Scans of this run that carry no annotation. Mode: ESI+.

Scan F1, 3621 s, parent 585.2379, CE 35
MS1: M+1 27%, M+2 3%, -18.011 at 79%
MZ,rel. int.
437.3072,999
455.2423,155
509.2648,96
567.3491,71
351.2627,46

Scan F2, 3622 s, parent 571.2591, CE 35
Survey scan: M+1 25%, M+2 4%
MZ,rel. int.
553.3226,999
552.3324,252
423.3008,237
243.1723,216
477.3075,75
373.2678,64
535.4345,58
405.4385,41

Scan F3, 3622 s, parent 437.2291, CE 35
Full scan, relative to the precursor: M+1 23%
MZ,rel. int.
419.2799,999
319.1948,356
291.1939,278
217.1548,58
307.2877,55
301.3568,48

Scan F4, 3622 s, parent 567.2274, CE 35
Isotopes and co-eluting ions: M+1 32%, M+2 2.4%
MZ,rel. int.
437.3024,999
491.3153,252
549.3477,166
436.5306,131
419.2277,84
289.1663,55
343.2997,54

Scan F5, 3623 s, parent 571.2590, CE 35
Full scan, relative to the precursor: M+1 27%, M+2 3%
MZ,rel. int.
553.3896,999
552.5419,282
243.2623,260
423.3705,243
477.3627,101
373.4153,57
535.5195,51

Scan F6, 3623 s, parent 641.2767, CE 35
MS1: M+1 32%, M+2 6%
MZ,rel. int.
493.1975,999
623.3862,998
475.2582,825
622.5662,244
405.4185,140
219.2101,112
235.0990,106
317.2575,102
349.2761,100
201.1143,87

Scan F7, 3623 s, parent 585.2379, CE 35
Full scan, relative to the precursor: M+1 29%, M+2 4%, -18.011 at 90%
MZ,rel. int.
437.3241,999
455.1987,158
436.5179,146
509.2619,131
567.3923,111
277.1776,71
351.1360,48
311.2354,40

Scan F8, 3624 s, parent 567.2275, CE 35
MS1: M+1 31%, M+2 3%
MZ,rel. int.
437.2297,999
491.2394,268
549.2193,182
419.2958,68
343.2336,54
289.1973,46

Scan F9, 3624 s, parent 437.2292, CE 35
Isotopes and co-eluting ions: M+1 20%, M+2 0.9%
MZ,rel. int.
419.2569,999
319.2081,336
291.1898,231
217.1999,57
307.1313,51

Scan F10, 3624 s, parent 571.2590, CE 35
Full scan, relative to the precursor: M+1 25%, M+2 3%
MZ,rel. int.
553.3660,999
423.2316,307
552.6201,273
243.1778,268
477.2400,102
373.2766,61
535.4696,43

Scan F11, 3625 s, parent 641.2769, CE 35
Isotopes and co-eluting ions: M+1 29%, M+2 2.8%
MZ,rel. int.
623.3839,999
475.3409,779
493.4977,635
492.8501,371
622.5225,278
405.1586,205
349.3419,125
219.0343,118
201.0956,117
317.2591,116

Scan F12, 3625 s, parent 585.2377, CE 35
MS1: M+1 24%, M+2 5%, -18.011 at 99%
MZ,rel. int.
437.3134,999
455.2583,175
436.5338,131
567.4018,115
509.2805,112
277.2192,75
309.1711,54
311.1105,48
566.4368,45
351.1606,44

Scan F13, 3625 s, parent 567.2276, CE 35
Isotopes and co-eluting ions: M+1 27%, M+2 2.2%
MZ,rel. int.
437.2153,999
491.2803,327
549.2390,199
419.3644,66
343.2721,58
289.1463,54

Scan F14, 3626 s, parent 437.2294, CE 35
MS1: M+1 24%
MZ,rel. int.
419.2585,999
319.2627,347
291.2352,232
217.2191,53
301.2367,50
307.1796,49

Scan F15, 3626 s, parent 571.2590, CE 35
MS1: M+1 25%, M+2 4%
MZ,rel. int.
553.3408,999
552.4880,254
243.1885,249
423.3937,234
477.3323,90
373.3992,64
535.3474,56
405.2504,42

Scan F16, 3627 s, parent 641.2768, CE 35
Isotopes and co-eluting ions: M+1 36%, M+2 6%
MZ,rel. int.
623.3885,999
493.3253,844
475.3751,793
622.5938,253
405.3193,176
492.5260,159
317.2928,116
219.1394,109
349.2900,99
474.4512,89

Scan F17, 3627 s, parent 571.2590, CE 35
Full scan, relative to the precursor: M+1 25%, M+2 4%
MZ,rel. int.
553.3404,999
554.2931,216
423.2567,198
243.2206,178
477.3503,55

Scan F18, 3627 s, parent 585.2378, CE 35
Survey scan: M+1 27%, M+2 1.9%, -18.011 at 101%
MZ,rel. int.
437.3143,999
455.1998,206
567.3052,196
509.3400,141
309.1914,73
277.1888,59
566.2926,57
327.1954,54
311.1029,48
351.2838,42

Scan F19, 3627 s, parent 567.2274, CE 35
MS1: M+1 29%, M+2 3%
MZ,rel. int.
437.2620,999
491.3297,356
549.4870,215
436.3946,99
419.2926,80
289.2167,67
548.7507,63
343.3012,52
490.5696,43

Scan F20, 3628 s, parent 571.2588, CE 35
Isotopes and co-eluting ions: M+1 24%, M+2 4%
MZ,rel. int.
553.3730,999
552.5851,269
423.2990,249
243.2610,239
477.3888,88
373.3622,70
535.4744,50

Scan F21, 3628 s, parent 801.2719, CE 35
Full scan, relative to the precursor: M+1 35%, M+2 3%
MZ,rel. int.
653.4213,999
671.3787,922
595.2445,478
670.5027,346
577.3583,267
652.3191,171
725.3962,154
567.3903,151
549.2868,122
783.4516,121

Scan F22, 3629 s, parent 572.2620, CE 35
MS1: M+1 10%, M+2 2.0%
MZ,rel. int.
553.3177,999
423.3057,190
243.1777,165
554.3782,101
477.2751,60

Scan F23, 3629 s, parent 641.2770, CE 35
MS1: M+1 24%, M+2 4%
MZ,rel. int.
623.3634,999
493.3448,861
475.3421,822
622.6339,330
405.2944,145
219.0971,138
474.2703,126
349.2990,122
201.1328,111
317.1445,103

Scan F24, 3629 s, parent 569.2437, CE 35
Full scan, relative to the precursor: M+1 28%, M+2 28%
MZ,rel. int.
551.3178,999
438.3156,303
550.4764,271
439.3156,166
421.2999,155
492.3301,138
437.2866,87
493.3941,76
403.3715,42
389.3530,41

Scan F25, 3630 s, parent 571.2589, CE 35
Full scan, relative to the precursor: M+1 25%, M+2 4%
MZ,rel. int.
553.3569,999
423.3674,243
243.1708,227
552.4838,203
373.4011,66
477.5159,60
535.3604,56

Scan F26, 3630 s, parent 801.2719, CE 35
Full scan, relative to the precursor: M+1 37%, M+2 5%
MZ,rel. int.
653.3541,999
671.3640,912
595.2800,493
670.5347,336
577.3511,279
652.3268,230
567.3937,157
725.4632,125
549.4412,117
783.4807,105

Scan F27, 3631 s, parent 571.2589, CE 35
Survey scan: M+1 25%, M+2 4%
MZ,rel. int.
553.3214,999
423.2687,198
554.4060,164
243.1483,158
477.2748,65

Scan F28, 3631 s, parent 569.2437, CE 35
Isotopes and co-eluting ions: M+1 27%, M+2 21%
MZ,rel. int.
551.3479,999
438.2606,253
550.4698,240
439.3247,201
421.3110,187
492.3141,120
493.3793,102
437.2067,61
403.2464,58
259.2957,47

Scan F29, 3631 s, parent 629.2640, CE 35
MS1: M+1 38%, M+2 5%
MZ,rel. int.
481.2249,999
421.2455,218
499.3380,182
553.4952,121
498.6911,70
611.4222,61
569.3094,44
277.2198,41

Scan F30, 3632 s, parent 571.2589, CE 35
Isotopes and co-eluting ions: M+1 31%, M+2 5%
MZ,rel. int.
553.3357,999
423.2868,232
243.1725,226
552.3392,180
477.3379,76
373.2137,70
535.4609,53

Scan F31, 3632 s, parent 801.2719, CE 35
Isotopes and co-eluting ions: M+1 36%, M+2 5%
MZ,rel. int.
653.3851,999
671.3130,950
595.2968,483
577.4100,351
652.4999,287
670.3123,258
567.3895,130
725.3306,118
783.3946,110
594.5358,110

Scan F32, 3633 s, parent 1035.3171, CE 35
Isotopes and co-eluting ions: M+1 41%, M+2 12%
MZ,rel. int.
1017.5625,999
1016.6936,623
613.3672,477
743.3463,455
887.5212,368
905.4587,323
742.3040,214
537.3152,182
612.2653,172
904.3785,160

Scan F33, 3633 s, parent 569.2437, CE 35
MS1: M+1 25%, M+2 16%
MZ,rel. int.
551.1591,999
421.2770,202
439.2982,198
438.3105,141
493.3926,63
492.3729,54
403.2924,54
247.2131,44

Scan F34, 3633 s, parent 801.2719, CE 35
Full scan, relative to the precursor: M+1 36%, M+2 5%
MZ,rel. int.
671.3416,999
653.3499,871
595.2548,443
654.3983,259
577.3445,241
672.3611,220
567.2928,143
596.3286,114
725.3582,108
783.3740,88

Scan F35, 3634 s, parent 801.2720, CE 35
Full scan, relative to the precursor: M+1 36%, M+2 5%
MZ,rel. int.
653.3480,999
671.3087,998
595.3140,476
577.3272,316
670.3205,215
652.3309,196
567.3267,138
594.5326,120
725.3399,113
783.4461,110

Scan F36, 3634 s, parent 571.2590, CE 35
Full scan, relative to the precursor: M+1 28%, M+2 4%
MZ,rel. int.
553.3286,999
552.3183,287
423.3065,232
243.2227,213
477.4067,71
373.2562,62
441.3730,56
422.3664,54
440.2466,47

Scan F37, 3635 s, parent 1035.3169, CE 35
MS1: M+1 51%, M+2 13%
MZ,rel. int.
1017.5374,999
1016.4890,391
613.2461,388
743.3404,317
887.4253,289
905.4146,239
742.4708,211
612.3010,149
537.2551,134
886.4819,117

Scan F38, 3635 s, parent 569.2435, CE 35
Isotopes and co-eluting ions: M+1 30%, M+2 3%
MZ,rel. int.
551.2979,999
439.2578,308
550.5674,243
421.3093,219
438.3054,187
493.3889,91
323.1866,89
259.2023,86
492.4144,77
389.3042,69

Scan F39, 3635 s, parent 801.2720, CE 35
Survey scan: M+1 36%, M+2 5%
MZ,rel. int.
671.3112,999
653.2930,908
595.2966,440
672.3349,265
577.3671,244
654.4185,188
725.2858,128
596.3710,115
783.4437,99
549.3723,90

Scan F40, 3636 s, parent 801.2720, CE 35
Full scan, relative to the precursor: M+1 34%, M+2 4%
MZ,rel. int.
671.3099,999
653.4036,824
595.3358,469
577.3716,270
652.4890,225
670.3397,219
567.3387,133
594.4796,117
549.3566,110
725.3559,106

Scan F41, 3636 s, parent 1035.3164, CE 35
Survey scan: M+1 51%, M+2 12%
MZ,rel. int.
1017.5774,999
1016.5432,452
887.3655,396
743.3514,367
613.3011,343
905.5322,258
742.4764,224
612.3772,143
543.3033,133
537.3734,131

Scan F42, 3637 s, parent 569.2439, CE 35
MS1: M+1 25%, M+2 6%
MZ,rel. int.
551.3350,999
439.3970,314
421.2975,290
550.4808,188
438.5360,177
259.1805,95
493.3323,93
323.1624,84
389.3631,64
475.1948,62

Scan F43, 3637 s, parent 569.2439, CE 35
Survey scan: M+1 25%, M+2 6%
MZ,rel. int.
553.3279,999
552.3232,383
423.2788,232
243.1774,177
441.2899,139
440.3330,102
422.4164,65
477.3160,62
373.3830,45
535.3353,43

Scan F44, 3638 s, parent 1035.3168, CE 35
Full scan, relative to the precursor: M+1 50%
MZ,rel. int.
1017.5376,999
1016.4067,405
887.4257,345
613.2682,342
743.3698,331
905.4536,258
742.3412,168
886.5186,154
612.4338,150
537.2504,141

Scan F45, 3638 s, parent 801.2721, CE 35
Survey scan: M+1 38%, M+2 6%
MZ,rel. int.
671.3170,999
653.3532,690
595.3010,471
670.4500,293
577.3101,261
652.4656,163
594.5455,143
725.4426,103
549.3322,93
783.4797,84

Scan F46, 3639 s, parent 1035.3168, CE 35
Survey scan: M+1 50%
MZ,rel. int.
1017.4327,999
743.2275,504
613.2872,442
887.3716,319
1018.4980,265
905.3752,226
725.2955,131
537.2580,127
888.3678,94
543.3783,89

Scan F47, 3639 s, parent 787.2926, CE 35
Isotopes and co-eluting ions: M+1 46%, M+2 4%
MZ,rel. int.
657.4322,999
656.6343,348
511.2853,252
529.4797,211
769.4736,198
381.2105,189
277.1671,132
363.1590,111
305.2054,89
510.2769,79

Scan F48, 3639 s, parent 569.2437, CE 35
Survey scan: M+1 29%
MZ,rel. int.
551.4042,999
439.2827,377
421.3671,296
550.5266,216
438.4441,163
493.3115,124
259.2704,100
403.4393,66
492.3557,59
389.4160,58

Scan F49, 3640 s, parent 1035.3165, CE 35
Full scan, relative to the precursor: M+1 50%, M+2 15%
MZ,rel. int.
1017.4556,999
1016.5740,600
743.2916,432
613.3069,425
887.4321,395
905.4109,267
742.2566,255
612.2492,177
543.3385,154
537.3473,132

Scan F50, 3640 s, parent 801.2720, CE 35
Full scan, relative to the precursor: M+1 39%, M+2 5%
MZ,rel. int.
671.3271,999
653.3829,576
595.3110,571
670.4453,330
577.2264,296
594.4804,139
652.4150,132
725.3452,119
783.5164,100
549.3881,80

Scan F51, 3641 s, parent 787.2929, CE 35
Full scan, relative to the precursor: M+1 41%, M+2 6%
MZ,rel. int.
657.4401,999
656.5943,334
529.4038,295
511.3835,280
381.1945,239
769.5555,220
363.2686,108
305.1817,94
639.5190,88
277.3455,85

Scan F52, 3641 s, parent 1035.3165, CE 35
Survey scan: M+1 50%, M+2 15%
MZ,rel. int.
1017.4753,999
743.2715,476
887.3650,362
613.3086,312
905.3492,263
1018.5493,171
543.3331,127
537.1791,112
725.3513,98
405.2668,80

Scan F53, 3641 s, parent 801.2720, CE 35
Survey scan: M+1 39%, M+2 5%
MZ,rel. int.
671.2881,999
595.2593,506
653.3635,410
672.3719,306
577.3313,186
596.2721,174
654.3480,145
725.2905,96
783.3546,85
578.3417,73

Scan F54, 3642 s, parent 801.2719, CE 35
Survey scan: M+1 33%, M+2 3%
MZ,rel. int.
671.3127,999
595.2995,588
653.3923,464
670.4540,314
577.3032,213
594.5097,132
652.5397,132
783.4954,101
725.3644,96
549.4380,83

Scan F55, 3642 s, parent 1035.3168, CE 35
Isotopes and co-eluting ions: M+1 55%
MZ,rel. int.
1017.5496,999
1016.4685,447
613.3079,406
743.2745,399
887.4639,339
905.4617,312
742.3829,170
537.2893,162
612.2471,144
725.3007,131

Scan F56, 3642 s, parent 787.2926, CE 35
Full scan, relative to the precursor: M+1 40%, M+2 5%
MZ,rel. int.
657.4363,999
529.3447,258
511.3463,243
656.4159,215
381.2714,185
769.4784,162
277.2495,108
528.5671,88
639.4306,77
363.2744,76

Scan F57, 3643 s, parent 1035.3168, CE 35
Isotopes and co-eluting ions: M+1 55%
MZ,rel. int.
1017.4408,999
743.3089,458
613.2671,388
887.4122,321
905.3423,233
1018.4520,150
543.2002,111
725.4025,100
537.3110,100
999.3828,74

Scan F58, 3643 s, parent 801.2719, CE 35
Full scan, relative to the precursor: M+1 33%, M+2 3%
MZ,rel. int.
671.3121,999
595.3021,493
653.3732,326
672.3211,245
577.3523,161
596.2719,138
725.3704,117
654.3865,94
783.4496,86
507.2697,73

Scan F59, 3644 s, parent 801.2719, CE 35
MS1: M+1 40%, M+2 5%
MZ,rel. int.
671.3492,999
595.2411,526
653.3416,368
670.4756,282
577.3154,215
725.4027,113
783.4037,109
594.4235,101
549.4657,74
652.3208,72

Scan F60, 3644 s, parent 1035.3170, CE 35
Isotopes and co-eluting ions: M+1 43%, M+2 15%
MZ,rel. int.
1017.4539,999
1016.4758,441
743.3837,388
613.3054,360
887.4396,304
905.3879,249
742.3077,196
612.3282,163
537.2632,128
543.2767,120

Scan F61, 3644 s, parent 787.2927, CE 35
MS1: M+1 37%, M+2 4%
MZ,rel. int.
657.4376,999
529.4080,341
656.6310,326
511.3947,249
769.4478,237
381.1495,195
768.5318,105
277.2617,104
363.1417,95
528.3478,93

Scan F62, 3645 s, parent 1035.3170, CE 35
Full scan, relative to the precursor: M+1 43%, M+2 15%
MZ,rel. int.
1017.4630,999
743.3428,380
613.1941,361
887.4468,306
905.3688,290
1018.5620,206
537.2744,133
725.3032,105
742.7261,82
543.2625,81

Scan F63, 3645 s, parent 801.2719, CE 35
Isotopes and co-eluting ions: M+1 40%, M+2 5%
MZ,rel. int.
671.2690,999
595.2665,504
653.3526,328
672.3154,264
577.2848,151
596.2635,132
725.2715,106
654.3175,93
783.4127,70
567.3105,61

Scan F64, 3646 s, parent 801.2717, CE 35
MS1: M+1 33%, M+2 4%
MZ,rel. int.
671.3163,999
595.2761,567
653.3522,314
670.3439,232
577.3194,192
725.3266,112
594.3402,107
783.4537,93
507.3298,90
652.3983,68

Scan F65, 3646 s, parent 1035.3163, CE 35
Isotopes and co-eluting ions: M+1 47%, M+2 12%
MZ,rel. int.
1017.4720,999
1016.6040,572
743.4218,416
887.4911,388
613.2682,377
905.3710,251
612.3759,214
742.3580,209
537.2727,138
904.5081,137

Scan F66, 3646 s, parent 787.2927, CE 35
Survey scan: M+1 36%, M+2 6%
MZ,rel. int.
657.4592,999
529.3264,353
656.5868,338
511.3198,233
769.4770,231
381.1614,188
639.4267,104
768.5710,103
277.2567,100
363.2534,91

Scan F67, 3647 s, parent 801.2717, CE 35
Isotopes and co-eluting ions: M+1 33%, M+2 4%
MZ,rel. int.
671.2920,999
595.2875,504
653.3527,321
672.3474,250
577.3420,152
596.3760,135
725.2772,103
654.4503,87
783.4483,84
507.1981,62

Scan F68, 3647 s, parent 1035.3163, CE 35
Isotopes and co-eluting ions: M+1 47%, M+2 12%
MZ,rel. int.
1017.4929,999
743.3444,438
613.3156,311
887.3890,253
1018.4784,235
905.3424,222
537.2266,120
543.2660,90
725.3402,82
973.5432,72

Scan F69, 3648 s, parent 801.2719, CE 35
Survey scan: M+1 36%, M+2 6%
MZ,rel. int.
671.3309,999
595.2686,602
670.4725,320
653.3929,304
577.3513,232
725.3325,132
783.4294,101
652.5509,98
594.3151,93
507.3335,80

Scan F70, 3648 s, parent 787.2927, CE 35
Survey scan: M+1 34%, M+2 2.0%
MZ,rel. int.
657.3799,999
529.3661,309
769.5472,216
511.3571,210
656.4364,198
381.2386,138
277.1644,104
639.4575,102
528.3295,77
363.1622,76

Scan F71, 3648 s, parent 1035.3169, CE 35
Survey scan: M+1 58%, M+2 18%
MZ,rel. int.
1017.4517,999
1016.4542,400
743.3432,387
887.4216,374
613.3593,313
905.3477,301
742.2632,206
612.1783,179
537.3248,147
543.3140,140

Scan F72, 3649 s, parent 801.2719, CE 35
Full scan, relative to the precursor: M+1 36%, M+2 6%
MZ,rel. int.
671.2900,999
595.2213,460
672.3655,333
653.3393,259
596.2775,175
577.3147,171
654.4013,98
725.3454,94
783.4169,65
507.2551,55

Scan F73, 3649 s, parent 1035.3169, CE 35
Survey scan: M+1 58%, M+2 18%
MZ,rel. int.
1017.4218,999
743.2475,420
613.2365,395
887.3951,300
905.3691,271
1018.4642,186
543.2970,121
537.2514,110
725.3588,103
405.2929,82

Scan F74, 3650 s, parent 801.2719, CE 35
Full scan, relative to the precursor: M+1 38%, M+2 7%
MZ,rel. int.
671.3176,999
595.3123,578
653.3758,369
670.4621,322
577.3934,218
725.3830,137
594.5044,128
783.3788,95
549.3940,80
507.3015,78

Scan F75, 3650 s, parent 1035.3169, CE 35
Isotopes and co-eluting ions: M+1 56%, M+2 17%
MZ,rel. int.
1017.4412,999
1016.5000,414
743.4094,396
887.4091,388
613.2760,328
905.3647,252
742.3533,192
612.2482,120
543.3611,116
725.4177,115

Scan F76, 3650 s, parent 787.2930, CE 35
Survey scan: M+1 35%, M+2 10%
MZ,rel. int.
657.4335,999
529.4652,392
656.6291,385
511.3874,228
769.5376,227
381.2015,170
528.4901,130
639.4648,116
277.1656,115
768.4642,92

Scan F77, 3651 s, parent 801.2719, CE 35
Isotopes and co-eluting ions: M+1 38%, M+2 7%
MZ,rel. int.
671.3102,999
595.2649,484
672.3022,367
653.3519,300
596.2700,157
577.3382,150
654.3625,121
725.3096,103
783.3829,85
507.1865,65

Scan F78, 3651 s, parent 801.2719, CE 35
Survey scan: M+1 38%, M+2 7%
MZ,rel. int.
673.3926,999
672.4390,582
597.3704,290
655.4324,286
596.3467,240
785.5090,144
654.3853,140
579.3351,132
727.4011,117
493.2758,105

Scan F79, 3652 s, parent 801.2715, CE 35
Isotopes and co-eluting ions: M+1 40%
MZ,rel. int.
671.3270,999
595.2687,544
653.3416,344
577.2316,224
670.3254,224
725.4402,104
594.3460,102
783.4143,86
507.3246,75
549.5062,69

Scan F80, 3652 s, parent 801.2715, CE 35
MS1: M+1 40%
MZ,rel. int.
673.3666,999
672.3362,389
597.3305,268
655.3450,263
596.3475,147
654.4125,116
785.4609,115
727.3904,113
579.3817,106
493.3935,88

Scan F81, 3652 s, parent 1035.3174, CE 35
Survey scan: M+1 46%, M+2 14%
MZ,rel. int.
1017.4839,999
743.3898,439
1016.4653,390
887.4603,336
613.2756,334
905.4327,236
742.1765,177
543.3081,161
537.2610,152
886.4830,132

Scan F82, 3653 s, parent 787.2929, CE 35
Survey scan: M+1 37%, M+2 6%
MZ,rel. int.
657.4421,999
529.3531,333
656.6168,311
769.5377,264
511.4023,194
381.2628,156
639.4767,128
768.4025,98
277.1574,95
528.4123,82

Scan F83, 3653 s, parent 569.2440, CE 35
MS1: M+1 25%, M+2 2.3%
MZ,rel. int.
551.3215,999
550.4323,351
439.2461,151
421.3182,151
403.3289,126
438.2541,125
317.2514,51
475.4052,49
492.2620,44
493.2369,43

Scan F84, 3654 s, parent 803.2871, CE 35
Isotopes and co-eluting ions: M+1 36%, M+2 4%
MZ,rel. int.
673.3350,999
672.2956,318
655.4201,223
597.3645,213
596.4547,117
785.3718,110
727.3456,100
579.2983,83
493.3941,82
654.3618,78

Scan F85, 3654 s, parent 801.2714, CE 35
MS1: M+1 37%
MZ,rel. int.
671.3081,999
595.3112,587
653.3730,442
670.3386,220
577.3744,197
725.4224,134
783.4428,112
652.4941,104
507.2726,85
594.3648,85

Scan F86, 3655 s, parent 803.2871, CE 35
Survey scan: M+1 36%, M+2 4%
MZ,rel. int.
673.3488,999
674.3643,249
655.3919,214
597.3411,206
785.4063,105
727.3463,93
579.3455,78
493.3788,70
656.4678,60
598.3050,59

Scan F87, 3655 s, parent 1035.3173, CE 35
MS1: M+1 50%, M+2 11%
MZ,rel. int.
1017.4866,999
1016.6027,551
613.2701,394
887.4807,385
743.3866,352
905.4279,293
742.3854,209
612.2594,180
405.3555,142
543.2494,115

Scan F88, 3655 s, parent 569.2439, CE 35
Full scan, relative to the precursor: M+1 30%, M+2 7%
MZ,rel. int.
551.2952,999
550.2871,440
438.2924,156
421.3060,151
439.2897,126
403.3007,120
493.2737,69
420.4927,63
492.2418,59
475.4604,50

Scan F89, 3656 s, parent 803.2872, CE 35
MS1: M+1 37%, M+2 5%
MZ,rel. int.
673.3935,999
672.5534,343
597.3337,279
655.5161,231
579.3415,111
727.3465,110
785.4811,99
493.3435,96
596.3805,94
654.3764,71

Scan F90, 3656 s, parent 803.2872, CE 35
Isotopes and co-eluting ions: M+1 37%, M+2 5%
MZ,rel. int.
673.3768,999
597.2845,205
655.4031,204
674.3608,197
785.3741,94
727.3467,92
579.3150,84
493.3771,72
598.2778,46
656.4352,46

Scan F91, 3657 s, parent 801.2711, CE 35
MZ,rel. int.
671.3210,999
595.3324,526
653.3487,329
670.3433,209
577.3362,179
783.4450,120
725.3538,118
594.4638,95
652.3138,87
507.3540,69

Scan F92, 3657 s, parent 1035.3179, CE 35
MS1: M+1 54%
MZ,rel. int.
1017.5463,999
887.3901,305
743.3120,305
1016.4541,296
613.3523,286
905.4297,221
742.5292,169
405.3634,123
543.2864,116
904.3479,97

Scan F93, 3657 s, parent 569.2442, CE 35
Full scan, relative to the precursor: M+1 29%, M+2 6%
MZ,rel. int.
551.2894,999
550.2285,507
438.3636,201
421.3034,185
439.2871,115
403.3207,113
492.2614,101
420.3163,92
493.4279,61
533.3459,53

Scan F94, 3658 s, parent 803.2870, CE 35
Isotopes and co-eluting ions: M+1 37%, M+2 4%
MZ,rel. int.
673.3814,999
672.5320,332
597.3348,224
655.4189,193
727.3472,119
785.4559,105
579.3073,92
596.6134,86
493.5154,73
654.6116,67

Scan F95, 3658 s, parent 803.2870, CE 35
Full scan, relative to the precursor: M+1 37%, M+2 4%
MZ,rel. int.
673.3392,999
674.3508,228
597.2939,218
655.3808,180
727.3315,93
785.4474,89
579.2727,67
493.3741,64
598.3456,51
656.4955,50

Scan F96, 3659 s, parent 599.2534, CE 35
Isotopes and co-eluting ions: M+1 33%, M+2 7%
MZ,rel. int.
567.4603,999
451.4204,705
566.7173,339
581.4620,256
469.3563,176
523.4359,159
437.2928,116
580.4532,71
450.3569,64
491.4027,54

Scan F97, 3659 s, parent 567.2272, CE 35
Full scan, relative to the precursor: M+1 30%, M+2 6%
MZ,rel. int.
549.1735,999
437.1951,430
419.2450,203
491.3796,153

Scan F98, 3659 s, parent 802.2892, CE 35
MZ,rel. int.
672.3444,999
671.3347,778
595.2534,366
596.3286,298
653.3524,296
654.3875,251
673.4673,239
784.4851,126
577.3356,125
726.3738,108

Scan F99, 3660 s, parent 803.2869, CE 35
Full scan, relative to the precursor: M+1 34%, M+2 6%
MZ,rel. int.
673.4106,999
672.5156,327
597.3219,262
655.4117,192
727.4057,105
579.2932,98
493.3149,91
785.5410,83
654.6154,81
596.4549,73

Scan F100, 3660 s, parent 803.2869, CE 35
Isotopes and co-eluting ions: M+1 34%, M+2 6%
MZ,rel. int.
673.3864,999
597.3314,221
674.3383,197
655.3880,189
727.3461,102
785.3922,99
579.2999,77
493.3781,71
598.3296,46

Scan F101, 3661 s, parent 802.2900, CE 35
MZ,rel. int.
672.3425,999
671.3504,758
596.3843,289
654.3672,273
595.2617,267
653.3931,233
673.3845,205
726.3282,122
784.4413,112
725.3695,109

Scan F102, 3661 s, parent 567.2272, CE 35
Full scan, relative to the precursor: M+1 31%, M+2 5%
MZ,rel. int.
549.3166,999
437.2607,484
419.2675,251
491.3388,209
548.5287,193
445.2875,52
257.2045,48
490.6964,43
387.3115,41

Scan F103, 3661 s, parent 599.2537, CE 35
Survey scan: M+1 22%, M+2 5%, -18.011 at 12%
MZ,rel. int.
567.3145,999
451.3944,387
581.4426,178
469.2739,119
566.2628,85
580.5516,84
523.4531,61
450.3068,54
419.2748,46
437.3831,41

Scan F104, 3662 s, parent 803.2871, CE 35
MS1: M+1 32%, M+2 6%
MZ,rel. int.
673.3751,999
672.4894,383
597.3252,266
655.4220,196
785.5212,110
727.3062,97
493.3763,95
579.3230,91
596.4521,82
654.3951,54

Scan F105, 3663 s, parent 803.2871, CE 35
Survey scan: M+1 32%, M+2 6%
MZ,rel. int.
673.3687,999
674.3860,226
597.3943,202
655.4481,185
785.4202,115
727.3621,96
579.2695,87
493.3452,79
598.3093,55
656.4351,50

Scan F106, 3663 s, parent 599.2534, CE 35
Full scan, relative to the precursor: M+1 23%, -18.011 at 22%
MZ,rel. int.
567.4537,999
566.7696,436
451.4426,410
581.4237,406
469.3071,169
450.7800,149
580.6741,144
437.4211,125
523.3907,82
419.3230,82

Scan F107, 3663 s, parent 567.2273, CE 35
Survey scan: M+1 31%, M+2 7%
MZ,rel. int.
549.3202,999
437.3654,408
419.2968,230
491.1719,190
548.5602,143
436.6573,53
445.2214,53
257.2754,49
387.2997,41

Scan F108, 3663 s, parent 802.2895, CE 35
MZ,rel. int.
672.3466,999
671.3518,879
595.2565,356
653.3864,254
654.4555,244
596.3739,243
673.3361,229
783.3977,122
784.3834,119
577.2579,112

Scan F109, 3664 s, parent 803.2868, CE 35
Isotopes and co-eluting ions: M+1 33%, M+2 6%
MZ,rel. int.
673.3856,999
672.5554,326
597.3299,241
655.3810,211
785.4689,114
493.4023,93
579.3068,90
727.3203,88
654.4002,80
596.5078,76

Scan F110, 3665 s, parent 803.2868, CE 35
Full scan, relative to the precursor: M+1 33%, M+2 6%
MZ,rel. int.
673.2984,999
674.3643,249
597.3073,216
655.3715,204
785.4066,125
727.3271,101
493.3002,73
579.3100,72
656.3754,55
598.3273,50

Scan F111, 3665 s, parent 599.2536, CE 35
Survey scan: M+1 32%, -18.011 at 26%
MZ,rel. int.
567.2964,999
581.4084,559
451.4427,364
566.5566,202
469.3685,167
433.3694,146
580.5264,145
405.2997,130
437.3642,108
450.6721,106

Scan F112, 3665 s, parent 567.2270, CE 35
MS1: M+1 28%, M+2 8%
MZ,rel. int.
549.3922,999
437.1914,586
419.3527,268
491.3900,256
548.5486,210
257.2024,71
445.3992,50
387.2540,45

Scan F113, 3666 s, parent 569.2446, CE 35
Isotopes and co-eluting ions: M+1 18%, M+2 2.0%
MZ,rel. int.
551.3189,999
550.2673,463
438.3173,196
421.2980,173
403.3774,126
439.4404,108
492.3677,96
420.2913,81
475.3816,61
493.3242,61

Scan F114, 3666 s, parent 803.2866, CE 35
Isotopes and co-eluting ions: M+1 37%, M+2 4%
MZ,rel. int.
673.3458,999
672.2876,284
597.2758,248
655.4714,228
785.4217,110
579.3130,106
727.4530,99
596.3294,77
493.4263,75
654.4016,72

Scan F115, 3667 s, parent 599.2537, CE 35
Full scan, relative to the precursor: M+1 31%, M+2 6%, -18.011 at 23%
MZ,rel. int.
567.3776,999
581.3228,833
451.3098,458
580.5092,275
433.4293,228
475.2000,189
469.2778,189
405.2338,167
566.2773,139
437.1329,104

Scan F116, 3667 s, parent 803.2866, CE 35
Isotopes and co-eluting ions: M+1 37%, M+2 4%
MZ,rel. int.
673.3127,999
674.3311,281
655.3841,214
597.3347,191
785.3795,133
727.3610,103
579.3141,80
493.3392,78
656.4844,74
786.4852,57

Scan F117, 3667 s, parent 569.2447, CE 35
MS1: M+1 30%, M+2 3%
MZ,rel. int.
551.2968,999
550.3227,435
438.3181,180
421.3914,177
439.3647,170
403.3679,140
420.3935,102
492.3496,90
493.4359,79
437.3834,62

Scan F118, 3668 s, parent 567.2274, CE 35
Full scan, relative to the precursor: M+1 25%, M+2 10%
MZ,rel. int.
549.3146,999
437.2313,766
419.3038,278
491.3022,211
548.4694,196
257.1586,96
387.1467,49
445.2313,43

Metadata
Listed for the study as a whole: Petroselinum crispum, blank sample
MS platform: LTQ-FT (Thermo Fisher Scientific)
Sample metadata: treatment: cultivation shelf grown, 15N labeled; tissue: root; cultivar: Paramount
Study: LC-MS analysis of parsley
